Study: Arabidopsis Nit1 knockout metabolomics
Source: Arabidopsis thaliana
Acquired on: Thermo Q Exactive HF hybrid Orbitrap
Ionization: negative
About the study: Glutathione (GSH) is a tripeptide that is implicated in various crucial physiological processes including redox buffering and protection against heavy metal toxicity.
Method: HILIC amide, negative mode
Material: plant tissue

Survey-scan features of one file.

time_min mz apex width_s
8.61 517.164 1.4e6 6
8.61 329.083 1.2e6 3
8.61 173.008 1.1e6 13
8.61 401.142 1.1e6 3
8.61 197.055 7.6e5 6
8.61 75.007 7.4e5 5
8.61 269.027 5.3e5 2
8.61 199.033 4.9e5 3
8.61 248.024 4.6e5 2
8.61 271.975 3.8e5 3
8.61 96.968 3.3e5 3
8.61 238.075 3.2e5 5
8.61 143.045 3.1e5 2
8.62 132.042 4.2e6 2
8.62 285.082 3.0e6 2
8.62 111.019 1.9e6 2
8.62 70.028 1.3e6 2
8.62 301.056 7.2e5 2
8.62 88.987 7.2e5 4
8.62 131.458 6.5e5 2
8.62 71.024 5.2e5 2
8.62 415.086 5.0e5 3
8.62 154.998 4.5e5 6
8.62 194.041 4.3e5 3
8.62 135.029 4.7e6 8
8.62 186.051 1.7e6 2
8.62 163.060 1.2e6 9
8.62 72.992 1.1e6 3
8.62 129.231 8.6e5 2
8.62 194.049 8.0e5 7
8.62 180.059 6.6e5 6
8.62 96.008 6.5e5 2
8.62 120.011 4.5e5 2
8.62 233.078 4.2e5 6
8.62 87.055 3.5e5 2
8.63 89.023 1.9e6 9
8.63 150.022 1.0e6 4
8.63 108.011 8.8e5 4
8.63 404.105 7.6e5 5
8.63 387.115 6.2e5 2
8.63 266.071 6.2e5 3
8.63 237.044 6.0e5 10
8.63 175.060 5.8e5 4
8.64 300.082 9.7e5 2
8.64 277.104 9.0e5 9
8.64 356.007 7.3e5 2
8.64 194.012 6.8e5 2
8.64 161.056 4.7e5 4
8.64 313.115 4.1e5 2
8.64 228.051 3.7e5 4
8.64 488.163 4.6e6 4
8.64 292.068 3.0e6 3
8.64 336.094 1.5e6 6
8.64 215.032 1.1e6 5
8.64 224.056 9.0e5 9
8.64 344.083 7.2e5 4
8.64 274.057 6.3e5 4
8.64 262.075 4.1e5 2
8.64 416.142 3.3e5 2
8.66 315.081 4.5e6 4
8.66 147.042 4.2e6 3
8.66 129.018 3.0e6 9
8.66 143.912 1.2e6 3
8.66 148.225 1.1e6 3
8.66 105.074 9.6e5 2
8.66 598.095 8.0e5 2
8.66 151.076 7.2e5 3
8.66 255.055 6.0e5 5
8.66 136.990 4.9e5 9
8.66 320.099 4.8e5 2
8.66 213.017 4.6e5 2
8.67 145.559 7.8e5 2
8.67 336.040 3.4e5 3
8.68 173.056 4.6e6 2
8.68 283.050 1.2e6 10
8.68 188.056 1.2e6 13
8.68 105.018 1.1e6 7
8.68 146.532 7.5e5 2
8.68 85.028 5.7e5 4
8.68 252.044 5.4e5 7
8.68 155.045 4.7e5 2
8.68 311.099 4.4e5 3
8.68 286.050 4.1e5 2
8.68 273.026 3.7e5 4
8.68 180.981 5.0e6 2
8.68 275.041 3.6e6 7
8.68 221.066 3.0e6 13
8.68 280.104 2.0e6 5
8.68 87.007 2.0e6 10
8.68 301.020 1.8e6 4
8.68 175.024 1.4e6 9
8.68 331.055 1.3e6 4
8.68 101.023 1.2e6 13
8.68 158.045 1.1e6 6
8.68 316.068 9.6e5 3
8.68 319.031 9.6e5 8
8.68 263.060 9.3e5 7
8.68 161.008 8.3e5 6
8.68 174.040 7.9e5 5
8.68 174.076 7.7e5 2
8.68 325.114 7.7e5 5
8.68 99.008 7.1e5 3
8.68 337.064 5.7e5 4
8.68 355.034 5.2e5 1
8.68 204.051 5.2e5 3
8.68 114.055 5.0e5 4
8.68 103.002 4.3e5 6
8.68 367.053 4.1e5 2
8.68 211.024 4.0e5 2
8.68 245.971 4.0e5 2
8.68 369.068 3.9e5 5
8.68 352.071 3.8e5 3
8.68 286.974 3.7e5 3
8.68 262.093 3.6e5 3
8.68 190.072 3.6e5 5
8.69 218.067 3.9e5 5
8.70 321.142 8.6e5 2
8.70 217.083 5.6e5 2
8.70 286.105 4.4e5 2
8.71 349.184 3.9e6 2
8.71 227.115 8.9e5 2
8.71 371.166 4.0e5 2
8.72 248.078 2.8e6 3
8.72 278.052 2.6e6 3
8.72 193.035 2.6e6 6
8.72 129.018 2.2e6 4
8.72 238.065 1.5e6 8
8.72 237.084 1.1e6 3
8.72 242.052 1.1e6 4
8.72 232.046 7.3e5 7
8.72 343.124 6.4e5 3
8.72 219.051 4.7e5 3
8.72 133.019 4.5e5 5
8.72 259.066 4.3e5 2
8.72 88.987 4.0e5 3
8.72 192.033 3.8e5 3
8.72 190.035 3.8e5 5
8.72 230.067 3.2e5 3
8.72 190.072 3.1e5 3
8.73 516.205 1.4e6 3
8.73 192.023 7.9e5 7
8.73 111.008 6.9e5 17
8.73 96.044 6.4e5 6
8.73 604.174 5.4e5 5
8.73 132.986 4.5e5 7
8.73 223.046 3.8e5 4
8.73 267.072 1.9e6 3
8.73 161.045 8.2e5 13
8.73 133.042 5.2e5 5
8.73 165.031 3.9e5 4
8.75 214.048 4.7e6 3
8.75 556.165 1.2e6 3
8.75 507.157 7.2e5 7
8.75 162.076 4.4e5 3
8.76 579.179 5.0e5 5
8.76 133.008 3.5e5 4
8.77 135.029 3.3e6 4
8.77 117.018 7.1e5 2
8.77 475.131 3.9e5 5
8.77 231.023 3.9e5 8
8.77 234.062 3.8e5 5
8.77 403.110 3.7e5 5
8.79 219.098 1.1e6 3
8.79 165.003 4.9e5 6
8.79 278.088 4.3e5 6
8.79 165.080 4.0e5 7
8.80 332.084 4.5e6 3
8.80 435.136 9.6e5 3
8.80 165.031 7.6e5 7
8.80 416.141 4.6e5 3
8.81 306.077 4.4e6 3
8.81 483.105 3.8e6 3
8.81 91.002 2.0e6 5
8.81 267.072 1.6e6 3
8.81 101.023 1.3e6 7
8.81 401.142 6.9e5 3
8.81 132.048 6.5e5 4
8.81 113.023 4.5e5 4
8.81 251.077 3.1e5 3
8.82 104.034 3.6e6 4
8.82 269.088 3.2e6 3
8.82 180.059 6.7e5 6
8.82 119.034 5.9e5 4
8.82 163.060 2.9e6 6
8.82 387.115 2.6e6 5
8.82 113.034 1.5e6 3
8.82 101.023 9.7e5 3
8.82 133.050 7.8e5 5
8.82 341.109 7.6e5 4
8.82 118.050 7.6e5 7
8.82 112.984 5.4e5 11
8.82 473.163 4.1e5 5
8.82 127.050 3.6e5 4
8.83 239.077 2.3e6 8
8.83 91.002 2.0e6 1
8.83 129.018 1.5e6 5
8.83 105.018 1.3e6 4
8.83 250.093 4.7e5 6
8.84 171.006 2.0e6 4
8.85 91.002 1.8e6 2
8.85 113.034 7.9e5 3
8.85 160.061 4.4e5 4
8.85 224.077 1.4e6 4
8.85 101.023 1.0e6 5
8.85 100.039 5.9e5 4
8.86 404.105 3.3e6 10
8.86 201.135 1.8e6 3
8.86 224.068 5.0e5 3
8.87 124.983 3.2e6 6
8.87 255.106 2.1e6 7
8.87 146.965 1.2e6 5
8.87 228.036 1.2e6 5
8.87 291.047 7.2e5 3
8.87 195.099 3.3e5 5
8.88 250.018 8.4e5 5
8.88 358.158 7.6e5 5
8.88 217.991 5.5e5 5
8.88 331.088 4.9e5 4
8.88 112.985 4.5e5 2
8.88 195.040 3.8e5 16
8.88 287.136 3.6e5 3
8.88 178.017 3.5e5 3
8.88 346.056 2.7e6 4
8.90 280.029 3.3e5 5
8.91 317.055 4.1e6 3
8.91 254.015 3.8e5 3
8.92 406.121 1.8e6 2
8.92 299.100 1.5e6 3
8.92 509.173 4.6e5 3
8.92 343.125 6.2e5 3
8.92 389.131 3.9e5 3
8.93 134.017 1.4e6 6
8.93 135.017 3.5e5 8
8.94 217.083 1.8e6 3
8.94 469.089 6.5e5 3
8.94 335.110 3.2e5 3
8.95 243.018 3.2e6 3
8.95 168.980 1.3e6 7
8.95 330.068 8.1e5 3
8.95 101.023 7.2e5 2
8.95 433.120 5.9e5 6
8.95 535.152 5.4e5 2
8.96 61.987 4.1e6 3
8.98 166.974 2.7e6 5
8.98 131.045 8.9e5 9
8.98 78.958 8.2e5 5
8.99 370.110 5.1e5 8
8.99 323.029 1.3e6 4
8.99 134.017 1.1e6 3
8.99 229.012 3.2e5 5
9.00 101.023 8.3e5 5
9.00 89.023 4.6e5 3
9.01 133.017 3.8e5 2
9.01 566.115 3.7e5 2
9.02 224.067 2.3e6 2
9.02 128.034 2.2e6 11
9.02 113.034 1.5e6 3
9.02 231.931 9.5e5 16
9.02 507.145 9.4e5 3
9.02 410.061 6.7e5 2
9.02 60.519 5.3e5 3
9.02 243.075 4.9e5 2
9.02 550.201 4.8e5 5
9.02 264.060 4.3e5 4
9.02 187.941 3.2e5 14
9.03 91.002 2.1e6 12
9.03 438.137 7.2e5 3
9.05 276.073 3.8e5 4
9.06 361.099 3.7e5 11
9.07 61.987 3.7e6 2
9.07 391.110 8.6e5 3
9.07 147.029 2.6e6 13
9.07 251.041 2.0e6 4
9.07 193.035 1.8e6 5
9.07 275.041 1.4e6 4
9.07 202.035 1.4e6 4
9.07 145.061 1.2e6 6
9.07 203.067 1.2e6 4
9.07 134.042 1.1e6 2
9.07 259.057 9.6e5 4
9.07 241.047 9.6e5 11
9.07 232.046 9.5e5 8
9.07 129.018 9.3e5 4
9.07 173.008 9.1e5 5
9.07 297.083 8.6e5 3
9.07 75.007 8.5e5 5
9.07 319.031 8.1e5 4
9.07 163.024 7.6e5 11
9.07 220.046 7.1e5 3
9.07 177.040 7.0e5 5
9.07 238.065 7.0e5 4
9.07 301.020 6.4e5 3
9.07 118.997 5.4e5 8
9.07 353.037 5.0e5 4
9.07 335.026 4.6e5 4
9.07 185.056 3.7e5 7
9.07 225.004 3.5e5 5
9.07 273.025 3.5e5 4
9.07 159.029 3.3e5 4
9.07 85.028 3.3e5 3
9.07 201.040 3.3e5 8
9.08 415.055 8.2e5 3
9.08 290.069 3.1e5 4
9.09 91.058 1.3e6 3
9.09 213.078 3.6e5 2
9.09 114.018 1.8e6 3
9.09 287.050 1.5e6 3
9.09 87.007 8.8e5 4
9.09 71.012 8.5e5 3
9.09 385.045 8.5e5 3
9.09 440.152 4.1e5 3
9.09 403.055 3.9e5 4
9.09 272.992 3.8e5 4
9.09 474.147 3.7e5 4
9.09 132.448 3.1e5 2
9.10 128.034 2.0e6 2
9.10 271.050 1.3e6 3
9.10 223.046 7.9e5 4
9.10 149.008 7.6e5 4
9.10 218.012 7.5e5 3
9.10 217.083 7.4e5 4
9.10 278.052 7.3e5 4
9.10 195.040 7.0e5 4
9.10 89.023 6.6e5 8
9.10 195.099 6.1e5 5
9.10 111.008 4.7e5 4
9.10 294.047 4.0e5 3
9.10 117.018 3.3e5 3
9.10 209.030 3.1e5 3
9.11 293.099 2.4e6 9
9.11 101.023 9.2e5 5
9.11 195.042 7.3e5 4
9.11 195.002 6.0e5 4
9.12 187.119 3.9e6 3
9.12 217.007 3.2e5 4
9.13 133.032 3.5e6 3
9.14 115.002 2.7e6 2
9.14 189.051 4.8e5 2
9.14 315.096 3.3e5 4
9.15 262.057 1.2e6 2
9.15 250.093 6.7e5 3
9.15 173.129 4.1e5 5
9.15 266.088 3.8e5 13
9.15 387.115 3.1e5 3
9.15 61.987 4.6e6 5
9.15 203.019 3.8e6 3
9.15 168.042 3.3e6 5
9.15 233.150 3.3e6 3
9.15 78.958 1.4e6 1
9.15 297.083 7.0e5 3
9.15 369.085 4.3e5 2
9.15 399.095 3.3e5 1
9.16 207.014 3.9e6 2
9.16 128.034 1.9e6 4
9.16 275.041 1.1e6 9
9.16 101.023 1.0e6 3
9.16 168.980 9.9e5 6
9.16 405.092 9.7e5 3
9.16 230.007 7.3e5 2
9.16 235.046 7.1e5 3
9.16 439.086 5.4e5 2
9.16 104.034 4.8e5 8
9.16 229.012 4.6e5 2
9.16 335.039 4.0e5 4
9.16 285.122 3.3e5 2
9.17 280.036 1.3e6 7
9.17 391.076 1.2e6 8
9.17 166.974 7.7e5 6
9.17 274.105 5.5e5 3
9.17 272.993 4.9e5 4
9.17 378.013 4.7e5 9
9.18 475.990 1.2e6 8
9.18 390.901 5.0e5 3
9.19 91.002 2.0e6 7
9.19 182.012 1.9e6 3
9.19 158.924 6.3e5 5
9.19 573.967 3.4e5 8
9.20 172.061 2.5e6 3
9.20 513.123 1.5e6 2
9.20 461.152 1.3e6 2
9.20 142.974 4.7e5 6
9.21 101.023 8.9e5 3
9.21 301.020 7.2e5 8
9.21 254.070 4.4e5 3
9.21 176.019 3.3e5 6
9.21 426.013 3.2e5 3
9.21 358.056 3.1e5 3
9.23 473.151 1.3e6 3
9.23 96.986 6.7e5 2
9.23 571.129 4.2e5 3
9.23 128.034 2.0e6 6
9.23 140.011 7.4e5 11
9.23 314.906 6.2e5 9
9.24 101.023 9.2e5 2
9.24 406.076 7.7e5 7
9.24 174.937 6.3e5 2
9.24 412.883 4.6e5 8
9.27 159.964 6.7e5 13
9.27 140.982 3.6e5 2
9.28 263.018 4.3e5 9
